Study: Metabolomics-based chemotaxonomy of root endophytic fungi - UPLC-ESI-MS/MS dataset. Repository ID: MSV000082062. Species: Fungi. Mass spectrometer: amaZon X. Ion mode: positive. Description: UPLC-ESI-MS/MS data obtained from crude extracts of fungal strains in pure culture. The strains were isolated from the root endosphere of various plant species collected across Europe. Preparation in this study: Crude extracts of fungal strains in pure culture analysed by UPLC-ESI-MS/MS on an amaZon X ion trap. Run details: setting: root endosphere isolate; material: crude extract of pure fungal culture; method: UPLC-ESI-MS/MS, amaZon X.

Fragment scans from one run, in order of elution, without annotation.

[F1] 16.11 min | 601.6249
349.178 999
350.142 185
557.286 71
545.513 68
459.249 59
431.194 55
293.053 54
564.428 51
456.147 50
415.146 50

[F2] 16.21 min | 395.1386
269.155 999
134.088 895
268.145 889
323.226 496
322.201 301
377.260 289
270.179 221
335.202 200
311.126 178
267.142 147

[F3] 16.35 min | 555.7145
519.372 999
520.361 272
461.306 181
521.423 55
462.380 50

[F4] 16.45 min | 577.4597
535.366 999
295.153 550
536.343 292
575.307 185
253.100 174
237.093 117
296.150 83
537.377 62
238.104 44
195.054 41

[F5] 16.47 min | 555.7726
519.393 999
520.357 298
461.336 272
462.357 82
323.308 61
537.354 58
327.168 47
521.290 46
371.187 46
273.072 46

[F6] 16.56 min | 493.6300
381.229 999
382.256 183
475.441 115
269.107 107
261.207 52
383.246 49

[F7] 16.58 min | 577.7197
535.343 999
295.112 599
299.168 437
536.411 383
237.116 145
253.087 97
296.174 91
405.151 67
511.241 48
537.197 46

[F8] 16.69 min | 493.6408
381.244 999
475.391 556
261.190 288
279.163 197
269.088 156
476.218 137
243.167 128
474.946 127
476.483 120
477.253 100

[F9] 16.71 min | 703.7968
569.311 999
419.193 920
570.284 339
420.140 140
284.980 120
263.089 114
338.085 102
644.804 101
537.616 98
337.397 97

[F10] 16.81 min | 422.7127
336.260 999
337.222 407
134.090 294
322.210 108
148.058 98
296.203 82
351.253 79
350.267 76

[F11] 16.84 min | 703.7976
419.207 999
569.295 818
648.365 810
313.267 714
693.834 654
580.482 615
686.589 516
512.242 502
682.804 494
623.928 464

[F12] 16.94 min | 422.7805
336.231 999
337.247 249
134.130 128
148.080 104
350.265 100
322.195 64
296.209 47
338.201 46
323.229 46
351.278 46

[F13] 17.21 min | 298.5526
280.186 999
279.179 787
214.084 711
221.053 544
129.115 517
255.303 450
152.084 401
262.084 395
241.172 390
270.233 366

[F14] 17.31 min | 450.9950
322.205 999
190.091 655
306.203 441
134.115 322
378.327 233
210.096 167
379.275 157
323.203 140
191.147 134
312.345 122

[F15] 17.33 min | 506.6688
268.276 999
269.261 187
349.068 184
299.060 113
350.256 58
394.331 50
270.285 43

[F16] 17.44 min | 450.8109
322.205 999
190.142 945
312.293 901
134.086 591
432.454 579
405.288 441
239.116 377
321.071 347
310.224 324
399.383 310

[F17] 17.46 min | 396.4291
340.337 999
130.162 721
341.358 318
284.224 119
377.207 115
323.213 104
134.029 98
394.298 77
311.133 73
285.254 53

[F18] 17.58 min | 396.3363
134.081 999
340.317 610
323.217 501
130.164 493
311.084 455
377.226 429
394.361 404
348.201 274
341.400 232
322.203 228

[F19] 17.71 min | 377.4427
293.168 999
251.129 370
307.175 241
253.180 217
294.251 132
185.106 130
335.213 95
265.200 93
269.139 93
283.145 92

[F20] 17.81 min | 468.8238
337.111 999
339.117 992
327.170 572
419.249 377
317.216 371
335.133 363
427.246 349
328.264 345
338.117 328
341.125 325

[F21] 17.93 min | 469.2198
339.119 999
337.139 765
433.254 482
412.227 452
299.226 410
399.224 339
341.151 322
327.188 290
300.259 272
385.184 266

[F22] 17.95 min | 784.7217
529.485 999
761.927 897
735.903 854
775.383 854
737.522 846
657.655 838
503.255 823
763.681 818
747.369 773
774.847 736

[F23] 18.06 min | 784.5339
771.627 999
722.330 814
767.867 681
781.635 596
736.265 593
319.678 579
738.400 568
575.584 499
769.304 495
715.883 470

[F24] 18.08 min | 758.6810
665.379 999
664.308 817
756.657 757
710.318 544
599.428 434
748.012 430
748.620 343
747.494 330
601.467 323
711.557 321

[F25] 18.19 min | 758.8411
664.400 999
665.326 701
710.337 628
666.307 571
740.533 438
532.959 388
739.538 364
738.428 354
713.167 351
496.302 331

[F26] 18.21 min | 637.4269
620.558 999
635.403 526
588.700 369
619.033 357
617.435 346
618.611 342
617.936 333
605.750 327
555.470 303
606.872 294

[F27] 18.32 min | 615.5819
597.386 999
523.497 386
598.491 241
541.545 188
607.814 166
524.417 165
475.313 146
503.328 133
415.167 124
596.161 120

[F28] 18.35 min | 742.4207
601.482 999
602.480 397
599.554 292
600.531 121

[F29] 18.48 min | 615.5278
597.353 999
553.732 674
554.669 500
574.468 413
557.460 349
590.825 319
567.669 318
361.209 316
596.589 291
574.016 273

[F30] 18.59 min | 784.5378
724.052 999
737.139 921
685.610 856
752.994 689
736.595 657
593.855 634
760.878 602
722.063 599
723.010 588
738.083 574
